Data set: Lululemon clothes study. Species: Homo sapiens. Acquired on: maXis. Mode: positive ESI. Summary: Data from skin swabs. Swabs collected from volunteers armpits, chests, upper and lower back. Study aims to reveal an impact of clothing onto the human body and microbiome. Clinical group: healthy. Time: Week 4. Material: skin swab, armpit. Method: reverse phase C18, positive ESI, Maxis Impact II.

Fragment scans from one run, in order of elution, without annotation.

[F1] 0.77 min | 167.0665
167.0685(999)|149.0674(95)|125.0376(106)|120.9803(56)|120.1101(98)|120.0805(281)|109.0685(120)|103.0558(116)|84.9724(95)

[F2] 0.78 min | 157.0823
157.0838(999)|141.0608(290)|113.0665(340)|112.1135(210)|110.0670(181)|106.9884(87)|99.0462(224)|95.0871(188)|93.0705(123)|84.9621(195)

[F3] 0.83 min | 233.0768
233.0770(999)|217.1398(287)|215.1635(209)|213.9820(243)|207.0534(287)|198.9024(287)|186.1138(209)|153.9448(235)|137.9916(226)|85.0272(773)

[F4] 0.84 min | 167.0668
167.0697(999)|162.0073(228)|155.0343(207)|151.0849(278)|146.0604(257)|126.0394(235)|125.9829(185)|123.0790(185)|95.0851(193)|84.9605(221)

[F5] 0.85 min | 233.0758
233.0789(999)|215.0209(303)|213.9214(237)|190.0195(262)|186.1169(237)|186.0164(311)|173.0791(237)|150.0513(303)|140.1101(205)|107.0728(246)

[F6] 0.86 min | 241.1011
241.1044(999)|225.0821(160)|223.1026(240)|216.9848(216)|197.1122(184)|174.0000(192)|161.0172(288)|149.0941(176)|137.0951(168)|84.0716(240)

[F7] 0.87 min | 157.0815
157.0827(999)|146.9862(288)|139.0374(237)|125.0043(180)|123.0747(122)|113.0560(316)|107.0276(302)

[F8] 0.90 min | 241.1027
241.1025(999)|207.0110(145)|197.0816(206)|197.0173(191)|187.1482(259)|182.0668(214)|181.0391(153)|164.1482(198)|113.0581(381)|93.0667(175)

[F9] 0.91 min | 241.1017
241.1032(999)|226.1532(177)|223.0999(177)|222.1550(218)|201.0462(201)|165.0886(169)|164.0718(242)|139.0750(274)|138.0880(282)|113.0583(250)

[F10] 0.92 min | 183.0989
183.0979(999)|177.9805(487)|171.0627(260)|165.0873(487)|159.9707(560)|141.9616(374)|141.0973(268)|113.9620(252)|98.9809(284)|97.0704(260)

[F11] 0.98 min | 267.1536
267.1549(999)|249.1534(250)|221.0344(196)|186.1280(189)|179.1097(290)|162.0169(216)|153.9750(203)|151.0606(196)|143.1033(209)|118.0111(216)

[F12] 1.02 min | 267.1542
249.1105(621)|248.0921(675)|231.0551(621)|222.0838(594)|202.9624(594)|191.1085(648)|167.0596(918)|162.0298(999)|133.0887(675)|97.0665(864)

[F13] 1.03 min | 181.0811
181.0791(999)|168.0518(319)|159.9706(663)|157.9765(311)|149.0503(229)|137.0881(237)|123.0752(279)|123.0446(393)|118.9431(246)|95.0851(295)

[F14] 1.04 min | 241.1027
241.1050(999)|222.1132(160)|200.0645(219)|193.1232(142)|183.0973(278)|181.0765(165)|165.0909(219)|133.0977(189)|125.0665(201)|107.0831(177)

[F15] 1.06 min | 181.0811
177.9705(529)|165.0934(529)|163.0705(215)|162.1106(333)|161.9738(529)|159.9666(999)|141.9566(823)|131.9709(450)|97.9650(333)

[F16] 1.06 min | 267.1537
251.1688(842)|250.1536(718)|250.1000(811)|239.0754(905)|230.8822(718)|226.1439(780)|225.1118(999)|174.1102(905)|163.0425(842)|162.0270(718)

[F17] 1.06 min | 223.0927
223.0919(980)|211.0589(716)|207.1254(565)|204.0245(584)|201.9674(509)|201.0063(999)|183.0945(565)|163.0629(509)|157.0093(471)|139.0842(565)

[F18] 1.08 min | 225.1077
225.1092(999)|207.0651(261)|199.0656(279)|161.0979(405)|159.9668(450)|141.9567(306)|123.0877(342)|121.0656(234)|113.0960(252)|85.0292(252)

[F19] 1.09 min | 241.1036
241.1044(999)|228.0284(143)|223.1381(87)|218.0390(149)|205.1210(159)|167.0669(164)|163.0679(174)|157.0516(143)|149.0672(174)|106.0366(159)

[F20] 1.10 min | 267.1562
267.1554(999)|265.1474(257)|253.1360(162)|250.1002(175)|249.1060(175)|233.1635(304)|231.0549(162)|224.0853(236)|218.0392(209)|179.0696(182)

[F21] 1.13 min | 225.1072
225.1090(999)|212.9293(201)|206.9679(177)|204.1072(262)|191.1330(201)|180.1024(207)|169.0472(225)|159.9652(213)|157.0818(189)|137.0601(219)

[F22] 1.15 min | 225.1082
225.1104(999)|206.0819(302)|166.0980(188)|166.0569(174)|165.1139(168)|150.0975(268)|149.0892(168)|116.0162(201)|113.9618(168)|93.9679(215)

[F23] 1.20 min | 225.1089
225.1095(999)|209.1527(114)|207.1054(128)|207.0780(123)|207.0533(119)|206.0407(136)|167.0658(114)|151.0409(132)|147.1165(136)|115.0829(123)

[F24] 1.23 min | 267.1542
267.1567(999)|257.0323(162)|251.0933(197)|244.0297(225)|207.0685(197)|203.0672(239)|197.0508(246)|187.0528(162)|170.9922(239)|127.0835(218)

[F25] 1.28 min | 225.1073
225.1091(999)|223.0429(142)|215.0907(312)|209.1162(142)|207.1367(177)|169.1325(290)|167.1030(156)|167.0746(170)|116.0140(213)|85.0953(156)

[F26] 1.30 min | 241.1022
241.1050(999)|232.0759(179)|223.0489(278)|211.0242(232)|198.9617(205)|183.0959(152)|182.9059(159)|173.0816(218)|121.1007(232)|95.0869(146)

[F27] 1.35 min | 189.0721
189.0737(529)|171.0909(265)|170.0430(239)|147.0643(572)|146.0593(999)|145.1041(290)|144.0840(265)|143.0710(632)|142.0664(290)|119.0660(239)

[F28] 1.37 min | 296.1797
238.0758(122)|184.0999(292)|183.1943(109)|183.0980(999)|181.0792(118)|177.1348(126)|143.0912(109)|136.0617(118)|116.0720(105)|114.0905(109)

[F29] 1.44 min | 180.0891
180.0921(333)|176.8804(260)|171.0860(999)|164.0053(312)|153.9576(281)|144.0027(312)|143.1032(302)|138.0668(250)|131.9629(260)|109.0665(270)

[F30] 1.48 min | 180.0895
180.0934(549)|171.0857(999)|162.0777(362)|162.0067(325)|157.0517(400)|144.1125(287)|142.0639(337)|139.9615(300)|124.0457(325)|112.9923(287)
